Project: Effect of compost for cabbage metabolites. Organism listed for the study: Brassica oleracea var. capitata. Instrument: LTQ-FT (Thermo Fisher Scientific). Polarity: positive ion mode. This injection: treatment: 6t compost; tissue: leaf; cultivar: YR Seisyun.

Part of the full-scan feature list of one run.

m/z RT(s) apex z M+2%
821.893 236 7.4e3 - -
540.612 244 4.9e4 3 -
1361.263 244 4.7e4 - -
235.179 244 4.2e4 - -
380.032 244 2.9e4 - -
405.196 244 2.1e4 - -
405.449 244 1.6e4 - -
405.210 244 1.4e4 - -
405.460 244 1.3e4 - -
405.201 244 1.3e4 - -
834.910 244 1.2e4 2 -
313.992 244 1.2e4 - -
154.001 244 9.9e3 - -
609.230 244 8.7e3 - -
307.989 244 8.5e3 - -
304.629 244 7.1e3 - -
267.952 257 1.5e4 - -
304.641 259 4.7e4 - -
1360.763 259 3.0e4 2 -
641.271 259 2.0e4 - -
834.409 259 1.9e4 2 -
1123.719 259 1.8e4 - -
609.230 259 1.4e4 - -
154.000 259 1.3e4 - -
269.948 259 1.2e4 - -
309.986 259 1.1e4 - -
829.391 259 9.2e3 2 -
308.997 259 7.8e3 - -
203.096 259 7.3e3 - -
609.238 260 4.2e4 1 -
810.340 260 3.2e4 2 -
810.454 260 2.6e4 2 -
1101.634 260 2.3e4 - -
405.210 260 2.0e4 - -
608.275 260 9.9e3 - -
154.999 260 7.6e3 - -
405.196 263 2.1e4 2 -
405.447 263 1.9e4 - -
311.992 263 1.6e4 1 64
405.201 263 1.6e4 2 -
405.459 263 1.5e4 - -
1080.890 263 1.4e4 - -
1120.730 263 1.3e4 - -
811.902 263 1.1e4 2 -
818.396 263 1.0e4 - -
153.998 263 1.0e4 - -
551.352 263 1.0e4 - -
611.263 263 8.1e3 - -
608.267 263 7.6e3 - -
308.977 263 7.3e3 - -
540.613 268 3.2e4 - -
154.001 268 1.6e4 - -
405.461 268 1.5e4 - -
657.266 268 1.4e4 - -
579.270 268 1.3e4 - -
1362.769 268 1.2e4 - -
811.342 268 1.1e4 - -
405.451 268 1.0e4 - -
829.390 268 9.0e3 - -
1141.661 268 7.0e3 - -
236.184 271 2.2e4 - -
309.004 280 4.4e4 - -
304.642 280 3.0e4 - -
308.005 280 2.9e4 - -
311.999 280 7.2e3 - -
1124.723 287 1.1e4 - -
307.989 287 1.0e4 - -
154.000 287 8.4e3 - -
267.951 289 4.0e4 - -
540.613 289 2.8e4 3 -
235.183 289 2.7e4 - -
810.339 289 2.6e4 2 -
810.940 289 2.6e4 - -
154.001 289 1.5e4 - -
819.419 289 1.5e4 - -
834.410 289 1.4e4 2 -
405.210 289 1.3e4 - -
377.042 289 1.3e4 - -
405.461 289 9.6e3 - -
305.143 289 9.4e3 - -
269.948 289 9.4e3 - -
154.999 289 8.3e3 - -
307.994 299 4.6e4 - -
267.950 299 3.4e4 - -
540.947 299 1.7e4 - -
1101.618 299 1.4e4 - -
818.397 299 8.4e3 - -
1080.554 299 8.3e3 - -
235.179 307 3.9e4 - -
811.401 309 2.9e4 - -
818.897 309 7.2e3 - -
267.951 310 4.7e4 - -
304.642 310 4.6e4 - -
810.340 310 3.3e4 2 -
235.183 310 2.9e4 - -
540.947 310 2.5e4 - -
1114.555 310 2.4e4 - -
641.272 310 2.0e4 - -
819.417 310 1.9e4 - -
154.000 310 1.8e4 - -
834.911 310 1.5e4 - -
405.461 310 1.5e4 - -
313.992 310 1.1e4 - -
626.280 310 1.0e4 - -
269.948 310 9.7e3 - -
155.000 310 9.4e3 - -
609.220 310 7.4e3 - -
235.176 316 2.3e4 1 -
610.274 316 2.1e4 - -
311.988 316 1.1e4 - -
1102.619 316 9.1e3 1 -
153.999 316 8.9e3 - -
405.196 318 1.8e4 2 -
265.955 318 1.4e4 - -
625.277 320 4.8e4 - -
1119.729 320 4.0e4 1 -
1360.765 320 3.7e4 2 -
312.998 320 3.5e4 - -
1115.057 320 3.4e4 2 -
380.032 320 3.4e4 - -
405.210 320 3.0e4 - -
834.410 320 2.8e4 2 -
154.001 320 2.3e4 - -
1123.719 320 2.2e4 - -
304.646 320 2.0e4 2 -
612.290 320 1.7e4 - -
309.986 320 1.6e4 - -
405.447 320 1.6e4 - -
1102.637 320 1.5e4 - -
609.314 320 1.5e4 - -
379.039 320 1.5e4 - -
269.948 320 1.4e4 - -
405.201 320 1.3e4 2 -
1080.889 320 1.2e4 - -
1080.223 320 1.1e4 1 -
608.275 320 1.1e4 - -
154.999 320 1.1e4 - -
657.267 320 1.1e4 - -
609.220 320 1.1e4 - -
203.097 320 1.0e4 - -
267.953 320 9.1e3 - -
405.452 320 8.8e3 - -
154.000 320 8.4e3 - -
378.028 320 7.8e3 - -
1124.722 336 1.1e4 - -
810.340 338 2.0e4 2 -
812.420 338 1.5e4 - -
405.460 338 1.1e4 - -
154.001 338 1.0e4 - -
811.878 338 9.3e3 - -
609.229 338 9.0e3 - -
818.398 338 7.9e3 - -
311.002 339 1.9e4 - -
378.035 346 3.4e4 - -
609.269 351 3.5e4 - -
265.954 360 4.8e4 - -
304.642 360 4.5e4 - -
1361.266 360 4.4e4 2 -
540.613 360 4.0e4 3 -
609.238 360 3.8e4 - -
312.998 360 2.2e4 - -
405.196 360 2.0e4 - -
405.210 360 1.9e4 - -
405.461 360 1.7e4 - -
641.271 360 1.7e4 1 -
834.410 360 1.6e4 - -
154.001 360 1.5e4 - -
811.901 360 1.3e4 - -
405.201 360 1.3e4 - -
1116.058 360 1.2e4 - -
829.892 360 1.0e4 - -
1217.519 360 8.4e3 - -
405.456 360 8.3e3 - -
1080.889 360 7.7e3 - -
203.096 360 7.4e3 - -
311.001 363 3.8e4 - -
267.952 363 2.8e4 - -
265.954 363 2.8e4 - -
609.229 368 1.5e4 - -
325.099 371 3.2e4 - -
667.228 371 2.8e4 - -
147.076 373 3.7e4 - -
382.082 373 2.8e4 - -
385.145 373 2.4e4 - -
376.028 373 1.7e4 - -
177.059 373 1.6e4 - -
325.124 373 1.5e4 - -
1140.653 376 3.6e4 - -
379.038 376 2.7e4 - -
377.041 376 2.7e4 - -
147.075 377 9.3e3 - -
1189.434 379 3.6e4 - -
476.161 381 3.0e4 - -
836.269 383 4.7e4 - -
475.176 383 4.3e4 - -
494.147 383 3.2e4 - -
494.138 383 2.7e4 - -
489.177 383 1.8e4 - -
223.530 383 1.3e4 - -
723.162 385 3.5e4 - -
723.181 385 3.1e4 - -
707.221 385 3.0e4 - -
1407.425 385 2.6e4 - -
1044.313 385 2.4e4 - -
180.074 385 8.8e3 - -
157.097 386 4.4e4 - -
458.173 386 4.4e4 - -
800.303 386 3.3e4 - -
723.212 386 1.2e4 - -
505.176 388 4.7e4 - -
702.235 388 4.0e4 - -
1174.408 388 3.9e4 - -
342.139 388 3.0e4 - -
364.269 388 2.6e4 - -
380.022 388 1.1e4 - -
702.252 390 2.5e4 - -
223.535 390 1.8e4 - -
361.144 390 1.6e4 - -
490.190 390 1.4e4 - -
188.016 390 1.3e4 - -
623.191 390 1.1e4 - -
475.177 392 4.2e4 - -
379.038 392 3.6e4 - -
249.206 392 3.4e4 - -
411.124 392 2.0e4 - -
180.073 392 9.6e3 - -
377.041 393 4.3e4 - -
205.118 393 3.5e4 - -
264.073 393 3.3e4 - -
965.329 393 2.4e4 - -
441.100 393 2.4e4 - -
448.166 393 2.2e4 - -
222.097 393 1.5e4 - -
360.154 395 4.6e4 - -
302.027 395 3.0e4 - -
365.105 395 2.2e4 - -
236.183 397 2.7e4 - -
360.157 397 1.6e4 - -
981.974 397 1.5e4 - -
204.086 399 1.9e4 - -
379.030 399 9.3e3 - -
611.287 400 2.6e4 - -
244.093 400 2.4e4 - -
382.029 400 1.8e4 - -
365.105 400 1.6e4 - -
810.372 402 2.2e4 - -
609.301 402 1.6e4 - -
147.076 404 3.1e4 - -
540.612 404 2.2e4 - -
625.276 404 1.0e4 - -
1139.651 406 4.3e4 1 27
263.014 406 3.8e4 - -
571.233 406 2.9e4 - -
609.291 406 2.6e4 - -
263.012 406 2.2e4 - -
610.260 406 1.3e4 - -
266.232 407 3.1e4 - -
811.918 407 2.0e4 - -
242.083 407 1.9e4 - -
810.874 407 1.5e4 - -
810.900 409 2.2e4 - -
249.206 414 3.2e4 - -
263.142 419 4.9e4 - -
1218.770 419 4.5e4 - -
236.184 419 3.3e4 - -
366.285 422 4.8e4 - -
378.026 424 4.4e4 - -
147.076 424 2.3e4 - -
382.029 426 1.6e4 - -
147.076 428 3.1e4 - -
266.232 430 2.3e4 - -
360.150 432 3.9e4 - -
380.022 432 1.8e4 - -
188.017 432 1.5e4 - -
236.179 432 1.1e4 - -
811.915 434 2.0e4 - -
405.197 434 1.0e4 - -
249.206 436 2.9e4 - -
540.610 436 1.9e4 - -
304.641 436 1.6e4 - -
308.085 436 1.6e4 - -
1101.618 436 1.2e4 - -
188.019 438 1.6e4 - -
223.533 438 1.1e4 - -
811.876 438 7.7e3 - -
189.018 440 8.5e3 - -
379.029 440 8.4e3 - -
294.264 441 1.7e4 - -
269.814 444 1.5e4 - -
215.850 444 1.2e4 - -
1119.651 444 7.9e3 - -
266.232 446 3.3e4 - -
235.176 446 3.1e4 - -
410.037 446 1.3e4 - -
810.436 446 1.2e4 - -
1139.650 448 3.3e4 1 -
236.184 450 3.7e4 - -
189.015 450 1.0e4 - -
811.919 452 2.7e4 - -
610.295 452 1.1e4 - -
376.042 454 2.5e4 - -
1123.676 454 1.5e4 - -
269.810 454 1.1e4 - -
810.938 454 1.0e4 - -
242.087 456 1.4e4 - -
641.270 456 1.4e4 - -
224.185 456 1.3e4 - -
269.808 456 1.3e4 - -
150.058 459 2.7e4 - -
359.753 459 1.3e4 - -
405.209 459 8.5e3 - -
266.232 461 4.4e4 - -
381.035 461 1.7e4 - -
188.019 461 1.3e4 - -
224.185 461 1.1e4 - -
198.185 463 9.6e3 - -
304.636 463 7.3e3 - -
150.057 463 7.1e3 - -
540.611 464 3.0e4 - -
249.206 464 2.5e4 - -
230.990 464 2.0e4 - -
427.016 464 1.5e4 - -
195.087 464 8.8e3 - -
150.058 466 1.7e4 - -
308.000 466 1.2e4 - -
812.420 468 8.9e3 - -
147.076 470 9.2e3 - -
426.009 470 8.6e3 - -
437.972 473 2.0e4 - -
381.035 473 1.4e4 - -
619.044 473 1.3e4 - -
224.185 473 1.0e4 - -
618.036 473 8.1e3 - -
236.184 475 1.8e4 - -
117.590 475 7.0e3 - -
230.990 477 3.5e4 - -
378.039 477 2.5e4 - -
402.087 477 2.0e4 - -
159.113 477 1.5e4 - -
906.427 478 1.5e4 - -
198.185 478 9.9e3 - -
249.206 480 2.3e4 - -
391.284 482 1.3e4 - -
811.438 482 1.1e4 - -
437.972 487 3.6e4 - -
159.113 487 2.0e4 - -
409.018 487 1.0e4 - -
423.016 487 9.7e3 - -
438.980 489 2.7e4 - -
249.206 489 2.1e4 - -
1101.734 489 8.2e3 - -
230.990 490 3.1e4 - -
552.176 490 1.0e4 - -
210.058 492 1.8e4 - -
329.006 492 1.1e4 - -
907.431 492 1.0e4 - -
294.263 492 9.5e3 - -
402.087 494 3.5e4 - -
438.980 494 2.8e4 - -
249.206 494 2.1e4 - -
210.059 494 1.9e4 - -
381.035 494 1.5e4 - -
234.061 496 1.0e4 - -
379.967 498 9.5e3 - -
324.207 498 8.3e3 - -
612.289 498 7.2e3 - -
309.997 501 8.4e3 - -
376.046 503 1.0e4 - -
381.035 504 1.8e4 - -
310.113 506 1.7e4 - -
906.929 508 1.7e4 - -
329.006 510 1.0e4 - -
441.066 512 2.6e4 - -
235.183 512 1.8e4 - -
195.087 512 8.6e3 - -
424.039 515 1.3e4 - -
366.285 517 1.0e4 - -
324.206 519 1.1e4 - -
159.113 521 2.5e4 - -
612.208 521 1.9e4 - -
551.852 521 1.2e4 - -
223.532 521 7.5e3 - -
540.612 523 3.0e4 - -
294.263 523 1.1e4 - -
391.284 525 1.1e4 - -
610.210 530 1.3e4 - -
236.184 532 3.1e4 - -
818.913 533 1.1e4 - -
541.280 533 9.6e3 - -
195.087 533 9.3e3 - -
198.185 535 9.7e3 - -
381.034 537 1.7e4 - -
188.019 537 1.2e4 - -
308.084 537 9.9e3 - -
380.037 537 8.6e3 - -
308.088 539 1.9e4 - -
811.902 539 1.3e4 - -
309.997 539 9.0e3 - -
198.185 542 1.2e4 - -
249.206 544 1.9e4 - -
